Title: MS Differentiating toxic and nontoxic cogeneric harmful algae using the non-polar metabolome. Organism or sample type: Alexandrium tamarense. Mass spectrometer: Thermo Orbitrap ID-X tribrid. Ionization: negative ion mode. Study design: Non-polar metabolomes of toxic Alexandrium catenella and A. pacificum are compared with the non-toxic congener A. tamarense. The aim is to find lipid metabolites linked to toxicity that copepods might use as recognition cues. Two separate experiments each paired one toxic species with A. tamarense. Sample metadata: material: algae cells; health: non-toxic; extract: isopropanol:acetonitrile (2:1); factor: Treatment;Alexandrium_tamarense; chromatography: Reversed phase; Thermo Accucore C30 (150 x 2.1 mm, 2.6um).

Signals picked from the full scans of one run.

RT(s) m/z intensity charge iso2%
345 1672.914 2.4e5 1 -
345 200.859 1.8e5 - -
345 864.479 1.3e5 - -
345 1091.709 1.3e5 - -
345 1113.499 1.1e5 - -
345 1783.492 1.0e5 - -
346 628.552 4.5e5 1 -
346 173.436 3.2e5 - -
346 1896.086 2.8e5 1 -
346 1320.919 2.7e5 - -
346 1083.465 2.3e5 1 -
346 1319.917 2.1e5 - -
346 909.495 1.5e5 - -
346 691.500 1.2e5 - -
346 966.812 1.1e5 - -
346 993.391 1.5e5 - -
347 1134.533 1.1e5 - -
347 1992.076 2.8e5 1 58
347 989.549 2.6e5 - -
347 974.818 2.0e5 - -
347 992.375 1.8e5 - -
347 975.808 1.4e5 - -
347 1850.262 1.4e5 - -
347 1719.146 1.0e5 - -
348 173.435 2.7e5 - -
348 1027.530 2.3e5 1 -
348 1990.069 1.9e5 - -
348 1071.520 1.7e5 1 -
348 1567.094 1.5e5 1 -
348 826.607 1.3e5 - -
348 1039.549 1.0e5 - -
349 1119.515 3.5e5 1 -
349 1057.504 2.7e5 1 -
349 1080.557 2.0e5 - -
349 1083.534 1.8e5 - -
349 1115.509 1.7e5 - -
349 1504.082 1.7e5 1 -
349 1321.921 1.6e5 - -
349 1055.532 1.5e5 - -
349 1028.606 1.3e5 - -
349 971.532 1.3e5 - -
349 778.561 1.3e5 1 -
349 1017.572 1.1e5 - -
349 1100.521 6.0e5 1 23
349 1095.523 2.5e5 1 -
349 988.709 1.6e5 1 -
350 825.604 1.7e5 - -
350 1115.540 1.5e5 - -
350 1133.530 1.4e5 - -
350 722.525 1.2e5 - -
350 731.595 1.2e5 - -
350 1231.718 1.1e5 - -
350 1911.068 1.5e5 - -
351 627.531 1.4e5 - -
351 600.512 5.3e5 1 28
351 749.499 4.2e5 1 -
351 1906.050 2.1e5 1 -
352 921.503 3.9e5 1 -
352 840.313 1.3e5 - -
352 1009.555 1.0e5 1 -
353 1957.072 1.8e5 1 -
353 1016.569 1.6e5 - -
353 608.526 1.5e5 - -
353 775.621 1.2e5 - -
354 159.975 5.8e5 1 -
354 1662.873 3.1e5 1 103
354 1123.711 2.1e5 1 34
354 680.515 1.8e5 1 -
354 1576.048 1.4e5 1 83
354 702.568 1.1e5 - -
354 816.576 2.2e5 1 -
354 551.517 1.6e5 1 -
354 1086.518 1.2e5 1 -
354 1566.967 1.0e5 - -
355 969.525 3.8e5 1 -
355 981.561 3.0e5 1 -
355 953.529 2.7e5 - -
355 954.532 2.6e5 1 -
355 156.981 2.3e5 - -
355 844.595 1.3e5 - -
355 672.871 2.4e5 2 -
355 699.568 1.8e5 1 -
355 1013.577 1.6e5 - -
355 248.961 1.5e5 - -
355 1014.553 1.4e5 - -
355 1012.537 1.4e5 2 -
355 320.998 1.1e5 - -
355 1384.755 1.1e5 - -
355 276.992 1.0e5 - -
356 1368.732 4.1e5 1 39
356 1002.536 2.5e5 1 25
356 1382.750 2.3e5 - -
356 999.560 2.0e5 - -
356 1043.597 1.3e5 1 -
356 170.833 1.3e5 - -
356 951.513 1.3e5 1 -
356 168.836 1.1e5 - -
357 1848.044 1.5e5 1 -
357 1383.753 1.7e5 - -
357 986.707 1.3e5 - -
357 899.474 1.0e5 1 51
358 912.504 5.1e5 1 -
358 977.490 3.6e5 1 17
358 1774.008 3.0e5 1 -
358 1097.698 2.5e5 1 25
358 1109.773 2.1e5 1 24
358 1027.566 1.7e5 1 25
358 341.004 1.5e5 - -
359 1023.480 1.2e5 1 -
359 1065.543 1.1e5 - -
359 1862.061 1.0e5 1 106
360 1145.731 3.6e5 1 31
360 1252.777 2.2e5 1 -
360 809.609 1.7e5 1 -
360 259.002 1.5e5 - -
360 308.998 1.4e5 - -
360 483.009 1.1e5 - -
360 501.036 1.0e5 - -
360 194.989 1.0e5 - -
361 1000.574 1.1e5 1 -
361 323.013 1.5e5 - -
362 667.515 1.9e5 1 -
362 291.008 1.6e5 - -
362 1109.553 1.3e5 1 -
362 373.010 1.8e5 - -
362 355.019 1.4e5 - -
362 226.995 1.1e5 - -
363 299.099 3.6e5 - -
363 1063.563 3.2e5 1 28
363 999.561 1.4e5 - -
363 1441.896 1.1e5 1 -
364 391.001 1.9e5 - -
364 192.989 1.4e5 - -
364 423.007 1.4e5 - -
364 437.023 1.2e5 - -
364 1013.575 1.1e5 - -
364 569.022 1.0e5 - -
365 719.594 2.0e5 1 -
365 345.104 1.8e5 - -
365 368.999 1.2e5 - -
366 1147.713 6.7e5 1 30
366 797.609 1.0e5 1 -
367 883.667 1.3e5 1 -
367 794.554 1.3e5 - -
367 826.560 1.1e5 - -
367 860.735 1.0e5 1 -
368 744.557 3.2e5 1 -
368 762.548 2.9e5 1 -
368 1142.098 2.1e5 1 32
368 730.541 1.8e5 1 -
368 637.557 1.8e5 - -
368 776.563 1.4e5 1 -
368 709.574 1.3e5 - -
369 566.551 6.7e5 1 8
369 724.540 6.5e5 1 -
369 1170.089 5.9e5 1 25
369 638.553 5.8e5 1 54
369 712.551 2.4e5 1 -
369 712.482 2.4e5 1 -
369 1173.090 1.9e5 1 -
369 566.543 1.8e5 1 -
369 706.541 1.4e5 1 -
369 667.563 1.3e5 1 -
369 808.570 1.3e5 1 -
369 242.987 1.1e5 - -
369 752.531 3.4e5 1 -
369 677.545 2.8e5 - -
369 1018.513 1.6e5 1 -
369 1564.139 1.3e5 - -
369 1606.132 1.3e5 - -
369 1191.740 1.1e5 1 -
370 723.535 4.4e5 - -
370 1533.124 1.5e5 1 84
370 1332.852 1.0e5 - -
371 1576.131 5.4e5 1 68
371 1962.151 1.6e5 1 91
371 1066.577 1.4e5 - -
371 1108.589 1.3e5 - -
371 1055.561 1.2e5 - -
372 1121.698 1.7e5 1 -
372 697.879 1.7e5 2 -
372 1045.699 1.4e5 1 -
372 1331.848 1.4e5 - -
372 1432.884 1.3e5 - -
372 1259.750 1.2e5 1 -
372 1786.167 1.1e5 - -
372 1001.543 6.3e5 1 37
372 1028.561 2.7e5 1 30
372 1147.546 2.6e5 1 43
372 1266.675 1.3e5 - -
372 1162.566 1.1e5 - -
372 1100.556 1.0e5 - -
372 1085.536 1.0e5 1 -
373 1123.554 1.8e5 1 -
373 1057.613 1.6e5 1 -
373 696.578 1.5e5 1 -
373 1111.497 1.4e5 1 -
373 716.584 1.3e5 1 -
373 200.859 1.2e5 - -
373 1143.571 1.2e5 1 -
373 1111.565 1.2e5 1 -
374 1097.731 4.9e5 1 25
374 1418.748 2.5e5 1 49
374 173.436 2.3e5 - -
374 678.548 1.3e5 - -
374 810.556 1.1e5 - -
374 927.550 5.7e5 1 21
374 933.683 3.7e5 1 25
374 1265.672 1.7e5 - -
374 599.528 1.3e5 - -
374 1902.092 1.0e5 1 -
375 1266.793 6.5e5 1 41
375 1848.083 4.2e5 1 -
375 949.495 2.6e5 1 22
375 1321.329 2.4e5 1 -
375 1322.750 1.7e5 1 35
375 995.486 1.2e5 - -
375 1302.793 1.1e5 1 -
375 300.992 1.1e5 - -
376 1047.682 4.9e5 1 24
376 695.547 2.6e5 1 -
377 692.340 3.4e5 1 -
377 996.676 3.1e5 1 20
377 1954.063 1.7e5 - -
378 1825.004 1.6e5 1 87
379 977.462 3.3e5 1 75
379 992.488 3.2e5 1 -
379 1007.481 1.4e5 1 -
379 1099.474 1.1e5 1 -
380 1071.473 4.8e5 1 55
380 1945.977 3.9e5 1 -
380 1117.463 2.5e5 1 43
380 1021.666 1.3e5 1 -
380 1123.465 1.3e5 1 67
380 1025.467 1.2e5 1 42
381 1123.714 5.9e5 1 30
381 1381.863 3.1e5 1 -
381 757.543 1.5e5 - -
381 852.324 1.2e5 - -
382 995.576 4.1e5 1 35
382 1481.895 2.6e5 1 43
382 1215.734 2.4e5 1 -
382 1644.105 1.1e5 1 65
383 1955.066 4.1e5 1 60
383 1035.442 1.2e5 - -
383 1031.439 5.7e5 1 105
383 1348.766 3.7e5 1 28
385 1114.815 1.5e5 1 -
385 1147.546 1.2e5 1 -
385 1370.748 1.1e5 1 -
385 168.836 1.0e5 - -
385 1001.543 6.6e5 1 38
385 1071.715 2.8e5 1 -
385 1028.561 2.8e5 1 29
385 815.626 1.4e5 - -
385 1017.773 1.3e5 1 -
385 1994.163 1.2e5 - -
385 212.911 1.2e5 - -
385 273.017 1.1e5 - -
385 435.007 1.0e5 - -
386 1316.809 4.8e5 1 36
386 170.833 1.5e5 - -
386 1141.686 1.3e5 1 -
387 1025.586 5.8e5 1 24
387 1361.963 4.7e5 1 48
387 833.652 2.2e5 1 -
387 724.503 2.0e5 - -
387 673.526 1.5e5 - -
387 1413.900 1.5e5 1 -
387 859.667 1.4e5 - -
387 1023.682 1.2e5 1 -
387 1329.844 1.1e5 1 -
387 1260.753 1.1e5 - -
387 1055.561 1.1e5 - -
387 1081.805 1.1e5 - -
387 1407.879 6.3e5 1 32
387 1307.847 6.1e5 1 42
387 719.532 5.2e5 1 -
387 1210.005 3.3e5 1 31
387 1175.623 1.3e5 - -
387 1143.700 1.3e5 1 -
387 204.989 1.2e5 - -
387 159.975 1.2e5 - -
387 1579.083 1.0e5 1 -
387 1174.621 1.0e5 - -
388 975.682 2.5e5 1 -
388 927.469 2.1e5 1 47
388 983.540 2.1e5 - -
388 174.956 1.8e5 - -
388 1117.805 1.4e5 1 -
388 1036.602 1.1e5 - -
388 1520.105 4.3e5 1 56
388 719.583 3.0e5 1 -
388 1169.919 2.5e5 1 38
388 1242.793 2.1e5 1 -
388 1004.507 1.7e5 - -
388 709.562 1.4e5 1 -
388 613.504 1.2e5 - -
389 1236.021 2.6e5 1 -
389 1115.703 1.6e5 1 -
389 949.678 1.4e5 1 -
389 465.018 1.2e5 - -
389 383.014 1.0e5 - -
390 682.531 6.9e5 - -
390 876.626 5.5e5 1 18
390 1001.506 4.6e5 1 35
390 293.176 4.4e5 1 -
390 543.504 3.5e5 1 -
390 710.594 2.3e5 1 -
390 743.677 1.6e5 1 -
390 173.436 1.6e5 - -
390 869.688 1.5e5 1 -
390 830.621 1.4e5 - -
390 469.030 1.4e5 - -
390 387.026 1.3e5 - -
390 750.519 1.2e5 - -
390 583.038 1.1e5 - -
390 570.521 1.0e5 - -
390 299.099 6.2e5 1 -
390 875.677 5.7e5 1 19
390 751.515 4.5e5 1 -
390 667.509 4.1e5 1 -
390 1062.065 4.0e5 1 30
390 345.104 3.0e5 - -
390 1073.731 2.8e5 1 -
390 809.575 2.6e5 1 -
390 977.640 2.0e5 1 -
390 405.017 1.6e5 - -
390 705.677 1.3e5 - -
390 745.599 1.3e5 - -
390 713.557 1.3e5 - -
390 405.071 1.1e5 - -
391 621.518 3.3e5 1 -
391 775.646 3.1e5 1 -
391 291.008 1.6e5 - -
391 1331.847 2.8e5 1 40
391 723.578 2.1e5 1 -
391 391.001 1.8e5 - -
391 596.562 1.7e5 1 -
391 955.545 1.7e5 1 -
391 248.961 1.2e5 - -
392 623.573 6.3e5 1 -
392 1084.729 4.5e5 1 23
392 675.666 2.3e5 1 -
392 715.573 1.6e5 1 -
392 962.641 1.6e5 - -
392 1099.712 1.3e5 1 -
392 1481.894 1.2e5 1 -
392 961.638 1.2e5 - -
392 1006.713 1.2e5 1 -
392 911.698 1.2e5 1 -
392 593.082 1.1e5 - -
392 355.019 1.6e5 - -
392 449.023 1.1e5 - -
392 907.602 1.1e5 1 -
393 1395.348 6.3e5 1 -
393 719.532 3.3e5 - -
393 925.693 2.5e5 1 28
393 1031.788 1.5e5 1 -
393 667.878 1.0e5 2 -
393 876.380 3.5e5 1 -
393 1358.748 2.1e5 1 -
394 1020.608 4.7e5 1 29
394 1020.501 3.7e5 1 -
394 1268.809 3.0e5 1 -
394 1049.697 2.4e5 1 -
395 1165.719 6.2e5 1 26
395 1131.820 1.5e5 1 -
395 942.704 1.2e5 1 -
395 341.145 1.1e5 - -
396 1180.811 1.1e5 - -
397 955.581 6.0e5 1 -
397 915.528 1.3e5 - -
397 1025.698 4.0e5 1 -
397 737.594 3.5e5 1 -
397 1052.492 2.6e5 1 -
397 159.975 2.5e5 - -
397 1240.920 2.5e5 1 32
397 1324.765 2.2e5 1 25
397 726.626 1.8e5 1 -
397 1021.592 1.7e5 - -
397 700.610 1.2e5 - -
397 1051.709 1.2e5 1 -
397 1237.768 1.2e5 - -
397 1088.754 1.1e5 - -
397 987.490 1.0e5 - -
398 969.524 6.7e5 1 24
398 953.529 6.0e5 1 22
398 1023.715 4.8e5 1 -
398 1053.618 4.1e5 1 -
398 930.705 3.7e5 1 24
398 170.833 2.5e5 - -
398 467.448 1.8e5 1 -
398 1355.895 1.7e5 1 -
398 172.830 1.7e5 - -
398 231.932 1.6e5 - -
398 168.836 1.4e5 - -
398 1483.944 1.3e5 1 -
398 1359.879 1.1e5 - -
398 495.479 1.0e5 - -
